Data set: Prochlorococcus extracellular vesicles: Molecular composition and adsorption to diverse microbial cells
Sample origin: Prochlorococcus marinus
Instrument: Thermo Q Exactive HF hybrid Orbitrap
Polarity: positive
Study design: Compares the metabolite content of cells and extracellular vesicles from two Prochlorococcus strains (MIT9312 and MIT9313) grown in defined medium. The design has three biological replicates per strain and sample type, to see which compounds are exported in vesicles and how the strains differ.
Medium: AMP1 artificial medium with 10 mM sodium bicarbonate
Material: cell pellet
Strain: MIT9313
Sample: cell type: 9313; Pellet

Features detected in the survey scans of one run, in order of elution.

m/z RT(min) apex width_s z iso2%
95.044 1.66 8.1e4 142 - -
193.134 1.71 1.0e5 151 - -
784.524 1.74 3.4e5 6 1 11
810.540 1.74 2.8e5 6 1 -
808.524 1.74 1.1e5 6 - -
812.554 1.74 1.1e5 6 - -
164.040 1.74 9.5e4 6 - -
787.465 1.74 9.0e4 4 - -
336.326 1.74 7.6e4 138 - -
105.074 1.74 7.1e4 144 - -
139.050 1.74 5.9e4 8 - -
143.114 1.76 7.4e4 146 - -
423.183 1.76 5.9e4 91 - -
309.069 1.80 7.6e4 5 - -
103.098 1.82 6.7e4 126 - -
305.132 1.84 3.7e5 7 1 -
179.064 1.84 1.1e5 8 - -
381.110 1.84 7.9e4 121 - -
307.111 1.84 5.9e4 4 - -
327.080 1.85 2.1e5 7 - -
776.232 1.85 8.1e4 5 - -
629.196 1.85 7.9e4 5 - -
663.454 1.85 6.9e4 8 - -
703.215 1.85 6.7e4 4 - -
647.459 1.87 2.3e5 6 1 -
628.195 1.87 1.0e5 6 - -
261.121 1.87 8.8e4 139 - -
702.214 1.87 8.4e4 4 - -
293.191 1.87 7.5e4 5 - -
223.180 1.87 6.8e4 127 - -
293.095 1.88 2.4e5 6 1 -
554.176 1.88 1.4e5 6 - -
869.558 1.88 1.1e5 7 1 -
391.285 1.88 8.6e4 11 - -
536.438 1.88 8.6e4 6 - -
371.101 1.88 7.2e4 4 - -
680.481 1.88 7.1e4 8 - -
803.560 1.88 6.6e4 10 - -
139.050 1.88 6.2e4 31 - -
724.506 1.88 6.0e4 11 - -
213.033 1.90 2.3e5 5 - -
236.165 1.90 1.1e5 6 - -
124.041 1.90 1.0e5 30 - -
230.059 1.90 7.9e4 6 - -
253.064 1.92 5.8e5 7 - -
270.091 1.92 8.8e4 4 - -
244.191 1.92 6.4e4 110 - -
396.195 1.92 6.3e4 5 - -
348.202 1.95 3.0e5 6 - -
344.207 1.95 8.9e4 6 - -
287.149 1.95 7.1e4 4 - -
516.366 1.95 7.0e4 5 - -
304.175 1.96 5.5e5 6 1 -
330.227 1.96 3.9e5 7 1 -
309.131 1.96 2.3e5 6 - -
226.118 1.96 1.5e5 6 - -
434.313 1.96 1.4e5 7 - -
250.119 1.96 1.3e5 5 - -
353.157 1.96 1.0e5 6 - -
449.348 1.96 6.5e4 4 - -
555.318 1.98 6.6e5 7 1 -
476.265 1.98 3.4e5 7 1 -
337.158 1.98 1.9e5 6 - -
398.241 1.98 1.5e5 7 - -
352.233 1.98 1.1e5 6 - -
170.056 1.98 1.1e5 5 - -
270.279 1.98 1.0e5 148 - -
119.086 1.98 1.0e5 7 - -
414.215 1.98 8.9e4 7 - -
308.207 1.99 3.4e5 6 - -
316.321 1.99 2.2e5 11 1 -
437.193 1.99 1.4e5 7 - -
453.167 1.99 1.3e5 8 - -
473.265 1.99 1.1e5 6 - -
249.185 1.99 6.3e4 10 - -
255.159 1.99 6.0e4 5 - -
291.180 2.01 1.4e5 9 - -
387.180 2.01 1.2e5 5 - -
404.207 2.01 1.1e5 5 - -
338.217 2.01 1.0e5 6 - -
265.196 2.01 7.3e4 6 - -
267.195 2.01 6.4e4 6 - -
476.306 2.01 5.7e4 6 - -
485.359 2.03 1.3e5 6 - -
216.124 2.03 8.9e4 9 - -
332.243 2.03 5.8e4 4 - -
360.238 2.04 4.2e5 8 1 -
215.093 2.04 1.5e5 11 - -
318.112 2.04 9.8e4 8 - -
165.071 2.04 9.8e4 145 - -
279.080 2.04 7.2e4 6 - -
313.162 2.06 3.1e5 9 - -
261.110 2.06 2.6e5 7 - -
232.069 2.06 2.4e5 7 - -
81.070 2.06 2.1e5 6 - -
130.025 2.06 1.7e5 5 - -
168.040 2.06 1.2e5 6 - -
211.180 2.06 8.8e4 149 - -
122.547 2.06 7.3e4 12 - -
350.195 2.07 2.6e5 7 - -
192.138 2.07 2.1e5 8 - -
228.196 2.07 2.0e5 23 - -
260.186 2.07 1.1e5 7 - -
324.202 2.07 9.1e4 5 - -
446.239 2.07 9.1e4 8 - -
250.178 2.07 8.7e4 9 - -
296.052 2.07 5.9e4 19 - -
168.069 2.09 4.1e5 102 - -
280.175 2.09 3.8e5 6 - -
272.186 2.09 3.6e5 9 - -
302.196 2.09 3.1e5 14 - -
268.212 2.09 2.9e5 6 - -
263.149 2.09 2.5e5 6 - -
292.202 2.09 1.7e5 7 - -
314.196 2.09 1.1e5 8 - -
263.085 2.09 7.7e4 7 - -
300.181 2.09 7.7e4 14 - -
287.183 2.09 6.1e4 4 - -
113.060 2.11 6.2e5 7 - -
285.131 2.11 3.4e5 6 - -
390.249 2.11 2.3e5 9 1 -
331.209 2.11 1.6e5 7 - -
199.181 2.11 1.6e5 9 - -
239.089 2.11 1.5e5 6 - -
309.227 2.11 1.4e5 6 - -
319.895 2.11 9.5e4 33 - -
214.180 2.11 9.4e4 30 - -
388.254 2.11 7.5e4 10 - -
183.124 2.11 5.9e4 11 - -
241.105 2.12 2.8e5 6 - -
131.107 2.12 2.1e5 6 - -
236.149 2.12 1.9e5 6 - -
219.123 2.12 1.6e5 6 - -
223.192 2.12 7.2e4 122 - -
220.146 2.12 5.9e4 5 - -
245.115 2.14 1.6e5 7 - -
271.152 2.14 7.3e4 16 - -
187.127 2.14 7.1e4 10 - -
261.131 2.14 6.4e4 124 - -
185.115 2.15 4.4e5 7 - -
163.133 2.15 4.2e5 8 - -
243.084 2.15 3.3e5 6 - -
233.079 2.15 1.5e5 6 - -
221.102 2.15 1.3e5 6 - -
238.129 2.15 1.1e5 6 - -
180.159 2.15 6.4e4 4 - -
353.218 2.17 5.3e5 9 1 -
281.111 2.17 1.0e5 8 - -
222.147 2.17 8.2e4 13 - -
183.149 2.17 7.3e4 8 - -
107.071 2.17 6.9e4 6 - -
242.175 2.17 6.9e4 8 - -
344.228 2.17 6.8e4 61 - -
295.212 2.17 6.8e4 5 - -
260.222 2.18 3.7e5 8 - -
365.301 2.18 1.7e5 8 - -
329.121 2.18 1.2e5 5 - -
267.149 2.18 1.1e5 8 - -
297.106 2.18 1.1e5 8 - -
428.049 2.18 1.0e5 9 - -
324.165 2.18 9.3e4 4 - -
249.106 2.18 8.0e4 17 - -
317.194 2.18 7.3e4 5 - -
204.124 2.18 5.5e4 12 - -
200.165 2.20 4.8e5 10 1 -
219.095 2.20 2.2e5 8 - -
132.048 2.20 1.6e5 5 - -
254.137 2.20 1.3e5 6 - -
342.249 2.20 1.1e5 5 - -
354.337 2.20 7.8e4 144 - -
159.065 2.20 7.3e4 6 - -
377.004 2.20 7.0e4 31 - -
281.196 2.22 2.3e5 6 - -
232.154 2.22 1.2e5 7 - -
496.350 2.22 9.2e4 7 - -
169.134 2.22 8.7e4 16 - -
347.205 2.22 8.0e4 5 - -
184.133 2.22 7.5e4 12 - -
267.157 2.22 7.1e4 7 - -
240.143 2.22 6.4e4 6 - -
325.222 2.22 6.2e4 7 - -
192.945 2.22 5.7e4 9 - -
282.137 2.23 4.3e5 7 - -
303.178 2.23 2.4e5 6 - -
198.185 2.23 2.2e5 14 - -
343.190 2.23 1.8e5 7 - -
357.199 2.23 1.6e5 6 - -
298.222 2.23 1.1e5 5 - -
298.186 2.23 9.0e4 5 - -
120.081 2.23 7.9e4 25 - -
341.037 2.23 7.8e4 32 - -
183.088 2.23 6.1e4 12 - -
105.045 2.23 6.0e4 138 - -
516.982 2.23 5.8e4 6 - -
308.028 2.25 3.7e5 9 - -
237.170 2.25 2.9e5 6 - -
165.048 2.25 2.7e5 10 - -
204.059 2.25 2.7e5 7 - -
259.152 2.25 2.3e5 7 - -
310.026 2.25 1.6e5 9 - -
131.060 2.25 1.6e5 7 - -
205.840 2.25 1.2e5 7 - -
204.323 2.25 1.2e5 8 - -
651.419 2.25 1.2e5 7 - -
335.218 2.25 1.2e5 5 - -
303.120 2.25 8.4e4 4 - -
182.173 2.25 7.1e4 6 - -
208.073 2.25 6.5e4 4 - -
119.086 2.25 5.6e4 7 - -
197.104 2.25 5.5e4 7 - -
109.102 2.26 4.9e5 13 - -
239.139 2.26 3.3e5 143 - -
99.092 2.26 3.1e5 7 - -
155.107 2.26 2.0e5 9 - -
106.065 2.26 1.8e5 7 - -
304.285 2.26 1.5e5 9 - -
311.206 2.26 1.4e5 7 - -
165.062 2.26 1.1e5 21 - -
399.158 2.26 8.9e4 4 - -
385.342 2.26 8.9e4 7 - -
659.132 2.26 6.1e4 4 - -
328.233 2.28 3.3e5 6 - -
333.188 2.28 2.0e5 7 - -
209.052 2.28 9.9e4 118 - -
233.038 2.28 9.7e4 9 - -
446.296 2.28 7.7e4 5 - -
233.186 2.28 7.5e4 6 - -
226.165 2.28 7.1e4 4 - -
156.138 2.29 6.3e5 10 1 -
209.138 2.29 2.2e5 6 - -
350.196 2.29 1.9e5 7 - -
564.359 2.29 1.6e5 7 - -
254.160 2.29 1.1e5 8 - -
160.133 2.29 9.6e4 26 - -
173.117 2.29 8.5e4 12 - -
263.121 2.29 8.1e4 11 - -
402.270 2.29 8.0e4 6 - -
192.062 2.29 6.7e4 111 - -
295.101 2.29 6.1e4 7 - -
306.030 2.29 5.6e4 33 - -
267.180 2.31 6.2e5 7 1 -
178.108 2.31 6.0e5 7 - -
289.162 2.31 5.8e5 8 - -
200.089 2.31 5.0e5 7 - -
284.207 2.31 3.4e5 6 - -
142.123 2.31 1.1e5 15 - -
193.080 2.31 6.3e4 6 - -
221.170 2.32 5.8e5 8 2 -
193.144 2.32 4.5e5 6 - -
520.333 2.32 4.4e5 8 1 -
184.170 2.32 3.6e5 11 1 -
186.149 2.32 3.0e5 12 - -
355.132 2.32 1.5e5 7 - -
210.170 2.32 1.4e5 6 - -
235.090 2.32 1.3e5 13 - -
244.154 2.32 7.6e4 4 - -
309.254 2.32 7.3e4 9 - -
214.100 2.32 6.4e4 127 - -
184.920 2.32 5.5e4 5 - -
223.154 2.34 6.8e5 6 - -
237.106 2.34 2.7e5 10 - -
218.175 2.34 2.1e5 8 - -
358.244 2.34 1.7e5 7 - -
198.149 2.34 1.3e5 20 - -
138.092 2.34 1.3e5 9 - -
217.043 2.34 1.3e5 11 - -
158.118 2.34 1.3e5 18 - -
295.111 2.34 1.1e5 8 - -
400.244 2.34 9.1e4 150 - -
342.121 2.34 8.2e4 6 - -
441.332 2.34 7.1e4 6 - -
358.207 2.34 6.3e4 4 - -
560.327 2.34 6.3e4 4 - -
120.972 2.34 6.1e4 10 - -
249.069 2.36 6.0e5 7 - -
481.262 2.36 1.8e5 9 - -
191.031 2.36 1.5e5 6 - -
516.302 2.36 1.4e5 8 - -
244.210 2.36 1.1e5 26 - -
180.035 2.36 8.5e4 10 - -
210.134 2.36 7.4e4 5 - -
208.170 2.36 6.6e4 18 - -
437.236 2.37 6.6e5 5 1 -
245.136 2.37 5.3e5 7 - -
314.217 2.37 4.5e5 6 - -
319.173 2.37 2.9e5 5 - -
265.189 2.37 2.4e5 96 - -
297.191 2.37 2.3e5 6 - -
453.210 2.37 2.2e5 5 - -
415.254 2.37 1.5e5 6 - -
167.154 2.37 1.5e5 148 - -
239.112 2.37 1.1e5 5 - -
347.226 2.37 1.1e5 8 - -
153.139 2.37 9.9e4 147 - -
124.043 2.37 9.1e4 10 - -
215.089 2.37 8.8e4 12 - -
170.117 2.37 8.6e4 25 - -
162.103 2.37 8.5e4 19 - -
219.113 2.37 7.5e4 7 - -
381.110 2.37 6.2e4 16 - -
371.228 2.39 5.1e5 7 1 -
409.184 2.39 3.6e5 7 - -
139.123 2.39 3.1e5 150 - -
257.074 2.39 2.3e5 10 - -
188.093 2.39 1.6e5 130 - -
245.201 2.39 1.4e5 148 - -
232.090 2.39 1.3e5 7 - -
143.120 2.39 1.2e5 148 - -
220.170 2.39 1.1e5 148 - -
233.165 2.39 8.9e4 7 - -
95.086 2.39 8.5e4 27 - -
314.181 2.39 7.5e4 6 - -
274.057 2.39 6.7e4 124 - -
477.231 2.39 6.2e4 6 - -
226.180 2.41 6.8e5 9 1 -
311.106 2.41 5.8e5 8 1 -
261.069 2.41 4.4e5 7 - -
244.191 2.41 4.1e5 7 - -
472.276 2.41 3.6e5 7 1 -
266.173 2.41 2.5e5 6 - -
267.226 2.41 8.0e4 29 - -
154.123 2.41 7.4e4 17 - -
154.086 2.41 6.2e4 4 - -
176.071 2.41 5.5e4 9 - -
270.191 2.42 5.7e5 6 - -
237.069 2.42 1.1e5 8 - -
295.238 2.42 8.3e4 7 - -
428.249 2.44 4.5e5 7 1 -
189.048 2.44 2.4e5 8 - -
180.063 2.44 1.6e5 7 - -
181.122 2.44 1.4e5 9 - -
251.223 2.44 8.0e4 146 - -
291.120 2.44 7.7e4 4 - -
290.233 2.45 6.7e5 8 1 -
235.054 2.45 4.6e5 7 - -
106.087 2.45 3.6e5 18 - -
229.191 2.45 3.2e5 31 - -
385.110 2.45 1.9e5 6 - -
433.205 2.45 1.3e5 6 - -
196.154 2.45 8.3e4 4 - -
136.076 2.45 7.9e4 9 - -
151.035 2.45 7.0e4 144 - -
223.090 2.45 6.7e4 5 - -
293.222 2.45 5.7e4 5 - -
201.110 2.47 5.7e5 8 - -
266.223 2.47 4.4e5 149 - -
196.097 2.47 2.4e5 8 - -
263.085 2.47 2.3e5 11 - -
245.186 2.47 2.0e5 40 - -
335.978 2.47 1.4e5 42 - -
251.173 2.47 1.3e5 13 - -
225.197 2.47 1.0e5 147 - -
180.138 2.47 9.9e4 34 - -
98.097 2.47 8.7e4 13 - -
180.061 2.47 8.6e4 7 - -
221.128 2.47 7.3e4 147 - -
244.227 2.47 6.3e4 8 - -
432.238 2.47 6.3e4 9 - -
281.222 2.48 2.0e5 7 - -
389.178 2.48 1.6e5 7 - -
367.196 2.48 1.6e5 6 - -
226.165 2.48 1.4e5 6 - -
189.102 2.50 2.0e5 8 - -
186.113 2.50 1.2e5 8 - -
303.141 2.50 1.2e5 16 - -
190.144 2.50 7.4e4 6 - -
265.165 2.50 7.1e4 5 - -
152.071 2.50 6.7e4 14 - -
123.075 2.50 6.3e4 17 - -
196.144 2.50 6.2e4 12 - -
271.238 2.50 5.9e4 6 - -
193.043 2.50 5.7e4 4 - -
114.103 2.50 5.5e4 7 - -
100.076 2.51 6.2e5 9 - -
384.223 2.51 4.1e5 9 1 -
230.140 2.51 3.4e5 14 - -
252.207 2.51 1.3e5 14 - -
190.051 2.51 1.2e5 20 - -
367.094 2.51 1.2e5 21 - -
140.107 2.51 1.1e5 20 - -
237.233 2.51 9.4e4 148 - -
220.119 2.51 8.8e4 6 - -
208.133 2.51 8.7e4 23 - -
195.186 2.51 8.2e4 145 - -
229.105 2.51 8.1e4 7 - -
206.104 2.51 8.1e4 10 - -
206.025 2.51 7.5e4 8 - -
159.113 2.51 6.2e4 12 - -
445.165 2.51 5.6e4 7 - -
177.102 2.53 5.2e5 7 - -
267.080 2.53 4.9e5 8 - -
203.064 2.53 2.3e5 9 - -
212.164 2.53 1.5e5 33 - -
215.175 2.53 1.3e5 8 - -
220.154 2.53 1.1e5 4 - -
313.176 2.53 9.6e4 30 - -
406.343 2.53 8.3e4 145 - -
223.180 2.53 7.5e4 14 - -
354.051 2.53 7.0e4 10 - -
117.102 2.53 5.9e4 7 - -
